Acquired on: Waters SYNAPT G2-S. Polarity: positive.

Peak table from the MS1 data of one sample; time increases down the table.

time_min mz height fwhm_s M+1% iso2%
17.67 357.270 1.0e3 4 - -
17.68 372.756 1.2e3 14 - -
17.68 473.826 1.1e3 4 - -
17.68 374.760 6.0e2 4 58 -
17.68 466.317 5.3e2 7 52 -
17.68 337.255 1.0e3 2 - -
17.68 447.243 9.2e2 6 - -
17.68 410.289 7.2e2 2 - -
17.70 395.763 1.3e3 9 30 -
17.70 463.248 6.4e2 3 - -
17.70 434.239 6.3e2 2 - -
17.70 374.757 5.8e2 2 - -
17.71 98.976 8.4e3 98 - -
17.71 140.003 1.8e3 78 - -
17.71 414.954 5.5e2 14 - -
17.73 477.263 1.8e3 22 - -
17.73 317.198 5.4e2 2 - -
17.76 240.988 8.7e2 1 - -
17.77 478.266 6.6e2 6 - -
17.77 158.013 1.1e3 26 - -
17.77 338.968 9.7e2 18 - -
17.78 256.965 5.5e3 46 - -
17.81 550.331 8.2e2 3 - -
17.83 158.997 1.3e3 20 - -
17.84 374.939 6.1e2 15 - -
17.85 300.992 6.1e2 4 - -
17.85 279.094 6.4e2 19 - -
17.88 550.320 5.6e2 4 - -
17.89 294.218 5.0e2 7 - -
17.89 285.335 6.3e2 11 - -
17.89 374.260 5.4e2 2 - -
17.89 351.198 5.2e2 2 - -
17.91 491.268 5.6e2 3 38 -
17.93 563.347 1.1e3 11 - -
17.94 489.410 9.5e2 2 - -
17.95 351.195 6.4e2 4 - -
18.01 488.269 1.9e3 7 - -
18.01 300.993 5.3e2 9 - -
18.05 414.301 4.4e4 5 26 3
18.05 432.311 9.0e3 6 28 4
